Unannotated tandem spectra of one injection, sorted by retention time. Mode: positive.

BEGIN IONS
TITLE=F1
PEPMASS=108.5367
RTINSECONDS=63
87.0008 87
87.0398 22
96.0099 81
98.0149 100
END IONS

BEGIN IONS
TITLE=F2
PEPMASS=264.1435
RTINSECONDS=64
84.0430 34
117.0932 28
120.9863 30
130.0507 52
133.0430 35
148.0621 39
159.0721 33
166.9318 4
182.0913 34
188.0952 32
219.0396 34
224.9037 20
233.0524 48
246.2159 31
248.0973 39
264.1469 100
END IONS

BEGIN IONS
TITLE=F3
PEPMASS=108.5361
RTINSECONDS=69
79.8752 87
90.9485 84
96.0138 100
END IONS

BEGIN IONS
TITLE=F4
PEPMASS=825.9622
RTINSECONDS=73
163.0658 33
173.9910 22
196.0681 39
198.1277 13
261.9049 27
263.9001 42
270.0618 10
321.9328 22
337.1497 23
337.8948 42
355.9062 17
359.9228 20
421.9201 16
428.9109 34
449.9158 17
469.9110 21
470.8963 54
472.9044 37
487.0717 16
508.7482 16
543.9940 20
579.9891 22
581.9441 21
583.9456 19
587.2167 35
598.9809 33
646.8505 30
658.1999 27
674.9467 16
675.9593 22
693.9394 14
695.9427 59
780.2838 19
808.0059 18
823.0208 34
825.9739 100
END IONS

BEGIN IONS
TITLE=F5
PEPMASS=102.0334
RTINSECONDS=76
88.0050 89
88.0224 66
97.0270 100
100.0327 73
END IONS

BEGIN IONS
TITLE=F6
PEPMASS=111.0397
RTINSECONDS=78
88.0249 44
89.0619 11
96.0099 47
96.0236 49
99.0140 100
100.0327 47
105.0161 33
108.0152 42
END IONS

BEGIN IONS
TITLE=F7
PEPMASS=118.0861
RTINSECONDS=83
113.9650 27
118.0866 100
END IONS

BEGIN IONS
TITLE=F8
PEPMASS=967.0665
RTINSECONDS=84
132.1158 33
197.8199 4
290.9467 19
320.9236 27
342.9193 39
351.9342 27
387.0762 40
413.9261 16
439.1190 29
439.9858 22
454.9302 20
469.5424 4
537.8951 39
541.0070 4
565.9704 24
612.4296 33
630.9470 29
643.2855 24
693.9073 31
696.7957 21
719.4199 41
750.8358 15
789.9920 9
799.3561 4
866.5845 31
922.0031 100
922.1281 21
923.0063 42
924.0246 17
925.2033 9
932.6011 16
END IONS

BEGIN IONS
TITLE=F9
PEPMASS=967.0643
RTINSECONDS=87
89.9419 12
195.1059 12
228.9160 10
250.9173 17
344.9543 13
354.6655 11
391.9371 14
467.0128 13
484.0093 16
515.9561 12
546.9788 13
584.9398 12
603.6404 16
608.8091 13
626.6848 16
626.9485 9
677.9768 13
708.9541 9
738.8727 17
755.1123 14
755.9756 12
789.9635 12
791.9822 14
812.5109 17
858.8885 13
860.7422 14
867.1462 10
894.3069 16
902.8820 11
918.5457 11
920.3600 10
920.9813 17
922.0049 100
923.0103 45
924.0397 15
926.6186 14
END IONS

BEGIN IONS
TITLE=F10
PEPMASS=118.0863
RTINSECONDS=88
79.5698 17
118.0868 100
END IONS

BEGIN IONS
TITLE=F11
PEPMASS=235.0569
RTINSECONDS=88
82.9457 82
108.1168 13
113.1176 13
205.0508 100
END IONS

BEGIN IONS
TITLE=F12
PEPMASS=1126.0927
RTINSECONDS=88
132.0815 20
181.1748 19
188.0708 68
189.0750 28
204.8687 18
205.0988 100
206.1009 51
207.0512 19
209.0785 18
249.0655 21
564.9445 32
575.1823 22
598.9949 24
635.2284 16
652.6265 30
677.9706 18
704.5677 16
777.8915 29
789.9751 12
819.8598 24
820.0363 19
913.5698 19
921.9824 35
922.0339 23
922.9854 8
923.0397 22
939.0714 14
943.9695 14
993.1251 18
1009.7896 21
1011.0092 23
1022.9146 24
1057.4840 14
1078.0171 24
1094.0148 17
1105.8425 16
END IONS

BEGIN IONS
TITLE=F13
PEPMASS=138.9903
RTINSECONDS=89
80.9429 29
84.9566 20
98.9539 24
102.9707 100
120.9772 33
120.9826 30
120.9912 44
122.9731 4
END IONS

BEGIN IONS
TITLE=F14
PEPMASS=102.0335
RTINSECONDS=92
84.9584 34
88.0236 100
97.0284 62
99.0330 22
END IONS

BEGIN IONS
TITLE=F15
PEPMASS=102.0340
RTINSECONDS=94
79.0211 76
88.0237 100
97.0294 86
END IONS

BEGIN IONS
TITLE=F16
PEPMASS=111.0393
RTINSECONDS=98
79.0176 33
87.0024 33
88.0216 33
93.0413 14
96.0094 26
96.0489 25
96.8669 22
97.0255 35
97.0431 24
98.9480 27
99.0122 100
99.0687 8
100.0505 31
102.0348 29
END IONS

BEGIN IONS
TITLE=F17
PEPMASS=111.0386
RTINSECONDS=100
79.0140 33
87.0082 91
96.0089 96
97.0294 86
99.0093 90
108.0191 100
END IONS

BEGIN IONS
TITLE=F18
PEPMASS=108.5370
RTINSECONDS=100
86.5046 32
87.0045 35
89.5071 31
90.9459 27
96.7124 35
97.5137 26
98.5125 100
100.1380 17
END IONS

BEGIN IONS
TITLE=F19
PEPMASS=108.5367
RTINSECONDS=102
87.0045 68
90.0721 8
90.9477 51
96.0118 94
97.0137 100
END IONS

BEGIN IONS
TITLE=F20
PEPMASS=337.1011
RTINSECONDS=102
80.9465 29
101.0712 52
160.0337 36
198.9119 24
199.9899 26
214.0373 23
216.2738 12
217.0756 21
279.1767 18
294.0201 36
311.1352 4
319.2879 32
335.2214 36
337.1045 100
END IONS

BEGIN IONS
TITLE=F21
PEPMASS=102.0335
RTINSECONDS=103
88.0259 48
90.9572 11
97.0294 100
END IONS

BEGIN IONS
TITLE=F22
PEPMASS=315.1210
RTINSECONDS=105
149.0592 100
150.0351 12
150.0570 42
164.0063 5
237.1488 57
257.1396 25
290.0320 13
308.9825 39
313.2462 31
END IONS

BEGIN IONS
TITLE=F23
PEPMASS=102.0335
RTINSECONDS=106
79.0193 45
84.9548 38
88.0246 100
97.0274 40
100.0287 39
END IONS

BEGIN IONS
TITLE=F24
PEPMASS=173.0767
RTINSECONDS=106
113.0606 35
113.9629 50
137.0789 57
151.8424 25
151.9404 24
155.1055 34
161.0538 64
162.0089 45
162.9718 34
163.1698 10
173.0764 100
END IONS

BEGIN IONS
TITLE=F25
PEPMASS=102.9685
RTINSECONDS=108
79.0164 100
88.0243 97
97.0294 69
END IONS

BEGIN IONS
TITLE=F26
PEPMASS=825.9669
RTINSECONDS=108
140.0954 41
209.1189 36
212.9163 31
232.8278 58
266.8763 32
275.9048 65
317.8972 46
335.9280 51
339.8893 56
339.9332 59
357.9041 44
411.9430 29
427.9110 38
433.9525 59
463.9339 44
471.8761 32
471.9149 46
496.6696 60
503.7788 41
533.9378 42
564.9451 55
581.9200 35
655.0925 31
658.9651 48
661.0845 52
690.9995 33
693.9323 59
723.1952 35
738.7654 40
740.5387 32
753.9554 40
822.0222 100
822.0649 52
822.9999 46
823.9982 38
825.9696 74
END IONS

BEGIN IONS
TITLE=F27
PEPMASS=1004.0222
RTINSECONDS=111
211.0839 44
267.1131 33
416.9162 28
418.5007 51
428.9434 27
433.9562 39
484.8100 18
544.8051 27
576.9525 39
603.0399 29
667.9199 37
677.0961 38
693.6036 28
720.6307 39
721.4528 22
748.0874 29
847.7913 45
848.1154 43
851.1807 21
854.0657 18
882.4626 24
883.4255 19
890.4648 52
908.7574 27
913.1013 27
915.1448 26
916.9438 22
923.8492 17
935.1281 35
943.8657 32
943.9902 100
944.9995 26
945.9821 48
949.8114 38
952.5949 28
986.9640 24
END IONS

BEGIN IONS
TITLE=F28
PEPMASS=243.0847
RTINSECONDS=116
107.0508 47
123.1099 49
155.0709 42
177.9836 53
181.0492 14
196.0903 9
198.9877 57
225.0736 80
225.1481 43
226.1784 46
243.0868 100
END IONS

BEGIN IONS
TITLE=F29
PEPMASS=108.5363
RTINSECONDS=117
87.5059 29
91.7762 9
96.0119 18
97.5163 26
98.5129 100
99.5362 15
END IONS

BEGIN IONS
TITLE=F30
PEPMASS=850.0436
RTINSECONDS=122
146.9659 25
175.9842 31
229.0786 24
247.9939 25
257.9467 23
297.9293 33
319.9277 50
339.9441 28
387.7337 28
431.9421 21
432.0082 24
433.9689 28
451.9715 29
470.9695 27
519.8834 23
522.9384 39
541.9834 23
543.9569 25
548.9383 21
582.7738 32
596.0457 26
620.3215 34
637.1041 35
675.9922 25
676.0831 36
693.1277 40
755.9817 39
780.4058 28
787.7311 47
803.1886 23
807.9960 100
808.0950 23
809.0065 25
810.0201 28
829.0215 25
850.0463 53
END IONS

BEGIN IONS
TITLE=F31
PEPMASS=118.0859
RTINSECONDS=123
99.0430 13
118.0864 100
END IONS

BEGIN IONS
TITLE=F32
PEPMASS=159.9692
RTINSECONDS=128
97.9673 38
100.9294 44
114.0903 38
130.9691 47
131.9743 40
141.9616 38
142.0979 39
159.9712 100
END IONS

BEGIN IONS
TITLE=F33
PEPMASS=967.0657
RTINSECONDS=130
185.9474 36
211.9369 27
291.0825 28
293.2198 36
296.1306 29
296.9487 26
299.0214 28
309.9442 31
382.9846 29
428.8449 31
475.2806 27
479.1194 34
491.9668 27
536.7434 40
541.9279 38
547.1001 31
609.1039 24
644.0222 39
661.1918 33
693.1259 41
699.9429 44
713.1743 34
736.6217 24
740.9876 34
766.2043 26
789.9813 27
798.8171 40
838.9476 32
876.0382 25
888.9415 31
921.1993 31
921.9995 100
923.0153 46
924.0131 32
927.2609 36
933.1845 28
END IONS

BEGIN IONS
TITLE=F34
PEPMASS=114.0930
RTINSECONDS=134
103.5221 30
114.0912 100
END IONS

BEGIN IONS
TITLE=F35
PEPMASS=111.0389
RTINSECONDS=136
87.0027 25
97.0274 76
99.0093 100
99.0766 38
101.0972 23
END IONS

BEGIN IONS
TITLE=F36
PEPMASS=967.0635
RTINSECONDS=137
170.9703 15
185.0837 20
228.9162 26
247.0056 20
300.1396 24
315.0785 18
391.9610 20
403.8569 18
428.7378 14
434.9509 20
470.1286 21
542.8352 13
565.9518 14
583.9789 10
585.0844 17
623.1568 14
660.0318 13
677.9606 15
684.5398 16
692.6724 13
714.7411 23
761.9895 13
762.9556 12
770.9824 14
789.9939 18
810.4501 10
847.7165 15
867.4277 20
869.9941 15
921.9979 100
922.1346 15
923.0008 29
923.1248 19
924.0371 14
925.1614 15
927.8723 19
END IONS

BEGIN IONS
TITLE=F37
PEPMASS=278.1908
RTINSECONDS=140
126.0633 53
149.0240 42
149.0580 48
155.0809 32
161.0994 46
185.0703 39
187.1123 18
200.1364 43
205.0995 39
215.0479 27
222.1072 46
223.2047 6
233.1314 30
243.1965 51
258.9344 51
262.1399 45
268.0710 100
269.1577 25
275.0042 12
278.1942 48
END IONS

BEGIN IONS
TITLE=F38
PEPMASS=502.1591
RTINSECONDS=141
133.1140 19
155.0263 16
171.0249 4
177.0182 17
183.0825 11
202.0363 25
209.0815 18
227.9038 23
240.1339 16
272.1172 17
283.1568 17
285.1204 14
289.0850 9
317.0889 36
357.0810 17
379.0848 10
382.1098 21
406.1815 16
416.8192 10
460.1608 15
471.0948 4
471.1250 16
472.1223 9
472.2130 8
480.7527 27
496.1115 5
502.1631 100
END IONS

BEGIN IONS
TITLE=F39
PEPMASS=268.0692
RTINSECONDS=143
91.1109 30
109.1030 21
129.0515 49
149.1356 67
156.0726 56
173.0274 61
185.0783 57
186.0803 55
193.1286 39
208.9896 57
210.1148 66
231.0628 41
237.0204 15
237.2163 7
250.9466 100
253.1610 44
264.8990 51
END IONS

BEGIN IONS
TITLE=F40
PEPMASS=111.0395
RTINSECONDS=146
79.0211 85
87.0038 100
96.0060 73
97.0627 15
109.0345 98
END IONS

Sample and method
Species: Homo sapiens
MS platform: maXis
Clinical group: healthy
Time: week 8
Material: skin swab, Armpit
Treatment: personal products resumed
Method: C18 positive ESI, maXis Q-TOF
Dataset: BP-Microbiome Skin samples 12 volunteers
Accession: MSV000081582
